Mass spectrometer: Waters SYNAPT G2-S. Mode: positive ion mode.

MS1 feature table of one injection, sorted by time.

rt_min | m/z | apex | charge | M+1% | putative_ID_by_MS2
8.43 | 759.230 | 5.0e2 | - | - |
8.52 | 280.097 | 8.9e2 | - | - |
8.54 | 236.168 | 8.2e2 | - | - |
8.56 | 399.217 | 7.8e2 | - | - |
8.62 | 140.002 | 5.3e2 | - | - |
8.70 | 385.237 | 5.4e2 | - | - |
8.72 | 759.228 | 8.4e2 | - | - |
8.80 | 186.222 | 1.7e3 | - | - |
8.81 | 140.002 | 6.7e2 | - | - |
8.90 | 384.564 | 1.2e3 | - | - |
8.90 | 461.631 | 1.2e3 | - | - |
8.92 | 922.256 | 1.3e3 | - | - |
8.95 | 1069.528 | 5.8e2 | - | - |
8.99 | 337.246 | 1.6e3 | - | - |
9.00 | 315.265 | 8.5e2 | - | - |
9.01 | 212.201 | 1.7e3 | - | - |
9.01 | 384.236 | 5.3e2 | - | - |
9.03 | 768.130 | 5.9e2 | - | - |
9.05 | 759.229 | 6.8e2 | - | - |
9.06 | 399.217 | 9.6e2 | - | - |
9.11 | 280.097 | 7.9e2 | - | - |
9.13 | 395.240 | 1.0e3 | - | - |
9.22 | 385.238 | 1.1e3 | - | - |
9.23 | 922.257 | 5.2e2 | - | - |
9.26 | 384.235 | 5.6e2 | - | - |
9.26 | 294.255 | 7.0e2 | - | - |
9.37 | 609.324 | 1.7e3 | 1 | 35 |
9.37 | 124.025 | 4.5e2 | - | - |
9.39 | 337.246 | 8.1e2 | - | - |
9.44 | 294.255 | 4.0e2 | - | - |
9.52 | 384.235 | 4.4e2 | - | - |
9.57 | 475.649 | 3.7e3 | 2 | 32 |
9.57 | 140.002 | 5.9e2 | - | - |
9.60 | 950.289 | 3.6e3 | 1 | 41 |
9.60 | 508.001 | 4.9e2 | - | - |
9.64 | 136.062 | 5.4e2 | - | - |
9.65 | 343.230 | 6.6e2 | - | - |
9.68 | 384.565 | 1.5e3 | - | - |
9.71 | 226.217 | 7.3e2 | - | - |
9.73 | 1054.350 | 5.8e2 | - | - |
9.74 | 345.275 | 2.2e3 | 1 | 29 |
9.74 | 367.257 | 1.7e3 | - | - |
9.74 | 952.289 | 5.4e2 | - | - |
9.75 | 383.223 | 6.3e2 | - | - |
9.76 | 186.222 | 4.8e2 | - | - |
9.76 | 327.234 | 6.4e2 | - | - |
9.81 | 124.025 | 5.1e2 | - | - |
9.83 | 294.254 | 5.8e2 | - | - |
9.86 | 240.233 | 3.2e4 | 1 | 14 |
9.86 | 365.278 | 1.9e4 | 1 | 19 | C19H38N2O3 [M+Na]+
9.86 | 343.296 | 1.0e4 | 1 | 19 | C19H39N2O3+
9.86 | 381.251 | 8.1e3 | 1 | 20 |
9.86 | 707.568 | 1.6e3 | - | - |
9.89 | 171.150 | 4.6e2 | - | - |
9.92 | 517.694 | 7.2e2 | - | - |
9.92 | 383.222 | 4.3e2 | - | - |
9.95 | 301.285 | 6.4e3 | - | - |
10.07 | 341.093 | 4.0e2 | - | - |
10.10 | 950.292 | 7.6e2 | - | - |
10.22 | 602.522 | 4.2e2 | - | - |
10.26 | 978.321 | 2.3e3 | 1 | 41 |
10.26 | 489.663 | 2.0e3 | 2 | 46 |
10.35 | 285.290 | 5.3e2 | - | - |
10.39 | 230.249 | 6.2e2 | - | - |
10.39 | 376.261 | 3.9e2 | - | - |
10.44 | 1035.390 | 3.7e2 | - | - |
10.47 | 502.671 | 3.5e3 | 2 | 42 |
10.47 | 1004.335 | 3.0e3 | 1 | 39 | C37H65N7O17P3S+
10.47 | 1026.317 | 4.2e2 | - | - |
10.50 | 978.308 | 4.5e2 | - | - |
10.56 | 979.318 | 4.9e2 | - | - |
10.56 | 150.113 | 4.5e2 | - | - |
10.59 | 490.166 | 5.8e2 | - | - |
10.64 | 1054.352 | 1.6e4 | 1 | 39 |
10.64 | 527.679 | 1.1e4 | 2 | 49 |
10.64 | 768.123 | 5.1e3 | 1 | 27 | C21H37N7O16P3S+
10.64 | 428.037 | 3.6e3 | 1 | 15 |
10.64 | 508.003 | 1.9e3 | - | - |
10.64 | 1076.335 | 1.7e3 | 1 | 59 |
10.64 | 547.356 | 1.4e3 | 1 | 37 |
10.64 | 546.652 | 9.6e2 | - | - |
10.64 | 445.287 | 7.1e2 | - | - |
10.64 | 1098.310 | 6.3e2 | - | - |
10.64 | 538.666 | 5.4e2 | 2 | 101 |
10.64 | 410.025 | 4.3e2 | - | - |
10.64 | 287.237 | 4.3e2 | - | - |
10.67 | 261.127 | 9.3e2 | - | - |
10.67 | 327.234 | 4.8e2 | - | - |
10.67 | 541.265 | 4.2e2 | - | - |
10.71 | 1030.351 | 4.2e3 | 1 | 42 |
10.71 | 515.680 | 3.7e3 | 2 | 54 |
10.71 | 1034.388 | 6.4e2 | - | - |
10.71 | 1052.333 | 4.1e2 | - | - |
10.71 | 269.226 | 4.1e2 | - | - |
10.74 | 268.264 | 1.1e4 | 1 | 17 |
10.74 | 371.327 | 6.2e3 | 1 | 19 |
10.74 | 393.309 | 4.7e3 | 1 | 30 |
10.74 | 409.283 | 3.0e3 | - | - |
10.74 | 228.269 | 6.5e2 | - | - |
10.74 | 627.520 | 4.9e2 | - | - |
